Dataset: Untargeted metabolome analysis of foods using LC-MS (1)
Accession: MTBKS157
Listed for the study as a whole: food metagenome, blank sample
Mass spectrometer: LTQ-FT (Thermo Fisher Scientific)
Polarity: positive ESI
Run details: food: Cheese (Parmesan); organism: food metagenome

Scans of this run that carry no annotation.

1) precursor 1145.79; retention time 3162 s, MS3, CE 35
mz | height
:-: | :-:
603.1816 | 11
622.3516 | 20
638.6561 | 18
719.5660 | 14
737.6131 | 12
802.6187 | 11
820.5905 | 52
834.4907 | 14
838.4692 | 25
850.5178 | 29
929.5677 | 15
933.3378 | 25
947.8118 | 12
969.7074 | 10
999.4985 | 14
1032.3967 | 37
1127.7080 | 100
1128.9197 | 10

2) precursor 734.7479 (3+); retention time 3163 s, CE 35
mz | height
:-: | :-:
573.3969 | 58
684.9872 | 100
908.6185 | 31
1026.9663 | 30
1057.5442 | 35
1145.6937 | 64
1879.9655 | 30
1927.8279 | 74
1935.4095 | 60
1952.2883 | 42
1964.7255 | 22
1968.4293 | 34
1969.5819 | 31
1974.8344 | 30
1976.0961 | 56
1984.8942 | 31
1988.2140 | 30
1993.9257 | 48

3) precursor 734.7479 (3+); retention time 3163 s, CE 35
mz | height
:-: | :-:
454.8050 | 9
475.3566 | 14
523.7651 | 10
529.3619 | 11
573.3150 | 59
573.9719 | 12
583.4401 | 14
685.1399 | 100
809.5266 | 14
864.6984 | 15
908.5379 | 36
1027.2736 | 54
1046.6288 | 17
1057.6213 | 30
1058.5824 | 10
1145.6704 | 66
1146.7902 | 16
1974.8390 | 27

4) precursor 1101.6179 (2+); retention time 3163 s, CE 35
mz | height
:-: | :-:
1057.5745 | 73
1058.5530 | 79
1059.5916 | 28
1145.6853 | 70
1146.7181 | 74
1147.7236 | 26
1894.2448 | 34
1925.6754 | 72
1937.3933 | 56
1955.3698 | 47
1956.2543 | 100
1975.4192 | 25
1976.3402 | 24
1980.7488 | 29
1983.9216 | 44
1987.9283 | 24
1991.1609 | 75
1993.4069 | 33

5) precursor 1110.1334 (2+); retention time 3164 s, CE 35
mz | height
:-: | :-:
1903.5099 | 12
1908.8446 | 11
1928.6207 | 42
1945.0419 | 21
1952.0897 | 70
1953.2009 | 17
1956.5798 | 39
1957.2029 | 16
1965.5154 | 17
1969.7655 | 12
1982.2170 | 49
1983.5206 | 16
1986.0380 | 100
1988.1461 | 17
1992.1354 | 40
1993.5989 | 72
1995.9362 | 45
1998.2069 | 45

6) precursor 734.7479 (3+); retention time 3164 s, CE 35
mz | height
:-: | :-:
523.8678 | 10
573.5172 | 62
685.2614 | 100
864.7242 | 12
908.5234 | 22
909.6668 | 15
1027.5796 | 57
1057.5898 | 23
1058.6550 | 15
1145.7148 | 47
1146.7732 | 27
1948.2418 | 20
1971.0580 | 13
1973.6029 | 22
1980.3000 | 16
1982.5120 | 21
1994.2230 | 19
1998.5272 | 11

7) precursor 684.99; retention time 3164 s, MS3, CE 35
mz | height
:-: | :-:
264.9690 | 5
326.3437 | 16
405.3396 | 2
421.1132 | 5
445.7905 | 4
454.7433 | 12
472.2896 | 5
484.4840 | 2
496.3624 | 2
509.7659 | 12
524.0267 | 19
559.5242 | 3
566.0034 | 5
573.3845 | 100
574.7249 | 5
583.2280 | 11
650.6271 | 11
652.2279 | 15

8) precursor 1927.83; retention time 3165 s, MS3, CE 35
mz | height
:-: | :-:
1728.7917 | 11
1781.0930 | 13
1789.2346 | 10
1811.0344 | 16
1821.5537 | 10
1844.3008 | 16
1851.1284 | 16
1860.6897 | 20
1884.6345 | 17
1892.9434 | 18
1894.5994 | 100
1897.3308 | 10
1905.9023 | 15
1908.8450 | 23
1914.4255 | 10
1916.5828 | 9
1921.6506 | 28
1922.3018 | 16

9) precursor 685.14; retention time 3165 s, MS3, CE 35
mz | height
:-: | :-:
326.1494 | 6
405.3995 | 9
454.8408 | 21
455.4820 | 4
468.5964 | 8
496.6314 | 4
522.2266 | 5
523.9600 | 37
553.9550 | 4
564.4741 | 4
573.3849 | 100
574.7830 | 4
575.4377 | 13
583.5313 | 33
624.5490 | 10
626.3708 | 11
650.5587 | 6
652.3228 | 18

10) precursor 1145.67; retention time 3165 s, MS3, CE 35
mz | height
:-: | :-:
508.3072 | 4
591.2577 | 8
594.4024 | 7
719.4008 | 5
725.5486 | 4
737.5869 | 4
749.6179 | 6
820.4114 | 4
838.5897 | 6
850.4287 | 9
933.6946 | 6
1032.5959 | 44
1046.7802 | 8
1083.5544 | 5
1109.9330 | 14
1117.7134 | 16
1127.7684 | 100
1128.6356 | 13

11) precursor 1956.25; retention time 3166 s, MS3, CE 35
mz | height
:-: | :-:
1810.7651 | 25
1848.5540 | 29
1862.0386 | 46
1867.6538 | 93
1902.7253 | 65
1911.1816 | 27
1918.4080 | 28
1919.9563 | 60
1922.5447 | 100
1924.6882 | 82
1925.4224 | 47
1931.9146 | 52
1939.9563 | 39
1943.7415 | 30
1944.4587 | 57
1945.6702 | 41
1948.0205 | 35
1954.0779 | 57

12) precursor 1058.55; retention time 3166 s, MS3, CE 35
mz | height
:-: | :-:
342.2533 | 12
453.1803 | 19
454.0969 | 12
455.0787 | 16
537.8992 | 14
565.3087 | 11
566.2400 | 20
569.6302 | 17
583.4154 | 100
584.3254 | 93
764.2941 | 17
810.6338 | 29
881.4302 | 13
891.3618 | 41
908.4913 | 37
909.4626 | 71
1040.4851 | 23
1041.7162 | 28

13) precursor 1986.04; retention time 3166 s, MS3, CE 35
mz | height
:-: | :-:
1895.9656 | 39
1899.1069 | 22
1922.5203 | 100
1926.3955 | 20
1935.5034 | 45
1941.3647 | 47
1947.8213 | 24
1956.5896 | 26
1958.2371 | 37
1965.9570 | 21
1967.6936 | 23
1969.2908 | 56
1972.9102 | 23
1977.3740 | 21
1978.2292 | 40
1979.9641 | 29
1981.8923 | 57
1984.4500 | 87

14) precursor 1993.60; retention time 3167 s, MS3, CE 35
mz | height
:-: | :-:
1873.4192 | 42
1915.0569 | 26
1916.6484 | 44
1921.3618 | 14
1940.5469 | 27
1945.0344 | 19
1953.0969 | 13
1962.5969 | 100
1965.0134 | 28
1965.7849 | 48
1967.9666 | 41
1968.6924 | 23
1976.4626 | 93
1977.7524 | 33
1979.0620 | 14
1982.2339 | 42
1983.0962 | 54
1984.1697 | 94

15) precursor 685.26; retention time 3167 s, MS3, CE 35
mz | height
:-: | :-:
308.2065 | 1
326.1365 | 6
327.2136 | 8
455.0367 | 8
523.8835 | 42
554.8093 | 2
559.7936 | 7
573.4959 | 100
574.4089 | 2
581.3680 | 3
583.2933 | 14
584.0351 | 1
584.7189 | 6
622.5780 | 6
638.1823 | 5
652.3678 | 20
660.6304 | 4
670.5727 | 6

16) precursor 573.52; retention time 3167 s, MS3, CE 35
mz | height
:-: | :-:
308.4016 | 3
395.2136 | 8
397.0424 | 4
409.5833 | 2
421.0685 | 8
474.1657 | 15
496.3993 | 20
497.2631 | 3
507.8778 | 5
516.7977 | 3
518.1357 | 4
522.2276 | 8
523.8494 | 100
524.5950 | 28
559.2601 | 5
560.1349 | 2
564.4165 | 3
565.0426 | 4

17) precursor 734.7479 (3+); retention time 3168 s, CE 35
mz | height
:-: | :-:
454.8101 | 12
475.2863 | 14
523.7946 | 14
573.4578 | 67
583.4476 | 16
685.1992 | 100
864.5297 | 12
908.5242 | 30
1027.2539 | 51
1046.6434 | 17
1057.5973 | 32
1145.6737 | 65
1146.7971 | 24
1966.8655 | 11
1974.7375 | 11
1982.5082 | 31
1987.3517 | 34
1997.5719 | 19

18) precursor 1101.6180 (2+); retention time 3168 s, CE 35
mz | height
:-: | :-:
1027.9056 | 16
1057.6284 | 58
1058.6141 | 57
1059.6016 | 25
1128.7651 | 12
1145.6874 | 42
1146.6924 | 72
1147.7339 | 25
1925.3568 | 14
1944.2340 | 22
1946.7343 | 20
1963.9742 | 19
1966.5530 | 11
1969.8186 | 13
1975.3849 | 11
1977.7101 | 13
1978.5443 | 24
1985.1249 | 100

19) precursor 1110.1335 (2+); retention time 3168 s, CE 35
mz | height
:-: | :-:
1879.0536 | 39
1880.7063 | 25
1894.6393 | 38
1913.2009 | 76
1915.4459 | 47
1922.6644 | 26
1928.3455 | 24
1938.4944 | 100
1952.9299 | 79
1968.9340 | 24
1973.6755 | 77
1980.7640 | 40
1982.3088 | 60
1989.4711 | 82
1990.3781 | 33
1992.8282 | 36
1997.5472 | 25
1999.3478 | 25

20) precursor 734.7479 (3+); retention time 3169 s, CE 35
mz | height
:-: | :-:
455.0206 | 10
573.5551 | 50
583.4289 | 11
685.3367 | 100
908.5471 | 18
909.6087 | 12
1027.5040 | 56
1057.5857 | 19
1058.5963 | 14
1145.7045 | 36
1146.6720 | 35
1955.4713 | 11
1970.5114 | 12
1972.1028 | 14
1984.8610 | 17
1994.3712 | 15
1997.2264 | 15
1999.5006 | 18

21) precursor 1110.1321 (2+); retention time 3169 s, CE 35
mz | height
:-: | :-:
1921.2073 | 8
1938.7527 | 10
1939.7513 | 19
1946.0251 | 12
1951.2321 | 10
1957.4691 | 15
1965.0144 | 9
1967.4423 | 100
1969.8772 | 11
1977.3419 | 9
1981.1937 | 34
1984.2063 | 11
1985.2960 | 17
1987.0452 | 29
1989.5812 | 9
1991.4553 | 8
1994.0677 | 8
1999.6454 | 8

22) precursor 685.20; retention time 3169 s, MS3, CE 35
mz | height
:-: | :-:
298.4125 | 2
308.3941 | 4
326.3481 | 16
397.1443 | 6
440.8563 | 13
452.9361 | 3
454.7615 | 22
504.7970 | 6
516.8168 | 3
523.8399 | 33
564.6818 | 14
573.3619 | 100
583.3467 | 42
621.8480 | 19
651.9189 | 4
654.4033 | 3
664.0649 | 3
665.7226 | 4

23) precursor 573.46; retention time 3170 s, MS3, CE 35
mz | height
:-: | :-:
422.2525 | 5
460.4468 | 2
468.1396 | 5
474.3538 | 25
476.3824 | 1
478.8077 | 2
496.5465 | 19
499.6948 | 2
510.0156 | 5
516.9428 | 32
522.2883 | 9
523.7762 | 100
524.6557 | 6
555.8095 | 5
557.6242 | 3
559.4129 | 6
564.9158 | 10
566.9687 | 2

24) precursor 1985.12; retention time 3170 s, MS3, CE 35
mz | height
:-: | :-:
1869.7258 | 8
1903.4216 | 20
1912.7751 | 41
1920.3474 | 9
1921.9246 | 8
1932.4927 | 8
1934.6013 | 7
1944.2556 | 8
1948.2266 | 17
1958.8413 | 7
1961.1863 | 39
1968.0837 | 12
1971.3108 | 100
1973.0530 | 14
1975.1780 | 17
1976.4006 | 54
1979.6685 | 9
1981.9666 | 14

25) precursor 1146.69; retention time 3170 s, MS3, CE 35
mz | height
:-: | :-:
387.2396 | 9
392.1716 | 9
595.4639 | 14
603.6450 | 16
752.4742 | 10
780.3103 | 9
821.6299 | 13
916.3767 | 15
934.5729 | 15
1015.7723 | 13
1032.8425 | 22
1033.5490 | 12
1047.4963 | 10
1101.7944 | 21
1110.8027 | 10
1118.1641 | 11
1127.6434 | 27
1128.7688 | 100

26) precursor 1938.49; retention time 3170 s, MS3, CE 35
mz | height
:-: | :-:
1774.7532 | 14
1815.6035 | 20
1838.6804 | 39
1856.2881 | 19
1872.7700 | 11
1877.3545 | 14
1880.4670 | 59
1882.5767 | 10
1886.2559 | 17
1887.8254 | 100
1890.3926 | 41
1891.2537 | 20
1898.6091 | 12
1902.0627 | 39
1909.7065 | 14
1914.7693 | 11
1924.0784 | 10
1933.3508 | 14

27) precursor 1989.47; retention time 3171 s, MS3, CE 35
mz | height
:-: | :-:
1892.4519 | 47
1906.0884 | 8
1928.0264 | 15
1942.3127 | 25
1944.5461 | 100
1946.6887 | 12
1947.6880 | 13
1948.6814 | 15
1959.0728 | 11
1960.8730 | 9
1964.3210 | 13
1970.3816 | 16
1971.8345 | 14
1982.1243 | 55
1984.5623 | 60
1985.2732 | 19
1986.4893 | 13
1987.3596 | 10

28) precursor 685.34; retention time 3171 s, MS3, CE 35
mz | height
:-: | :-:
327.2519 | 6
391.8068 | 10
393.9379 | 8
405.3160 | 6
441.3483 | 8
454.7941 | 39
455.4483 | 7
474.4006 | 16
524.3206 | 13
531.7877 | 5
568.4702 | 8
573.4092 | 100
574.3980 | 13
583.4829 | 14
584.4288 | 12
621.7858 | 7
651.8024 | 16
652.4604 | 9

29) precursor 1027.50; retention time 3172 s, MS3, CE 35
mz | height
:-: | :-:
409.2018 | 53
425.1583 | 49
441.5621 | 23
455.0752 | 13
583.6085 | 34
620.7963 | 40
679.4212 | 14
807.0054 | 46
830.6064 | 14
858.4905 | 10
880.6349 | 26
909.0094 | 16
921.0623 | 65
971.0140 | 100
977.5931 | 65
979.0188 | 30
1007.7869 | 33
1013.7441 | 70

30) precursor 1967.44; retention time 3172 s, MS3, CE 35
mz | height
:-: | :-:
1831.4209 | 8
1847.2319 | 12
1892.9902 | 4
1896.8284 | 9
1902.0090 | 4
1917.9250 | 3
1918.6707 | 3
1927.3147 | 8
1930.5667 | 5
1939.7590 | 24
1941.7908 | 4
1943.9800 | 3
1945.8694 | 100
1948.3276 | 6
1952.2395 | 4
1954.5208 | 6
1957.9873 | 4
1961.5293 | 40
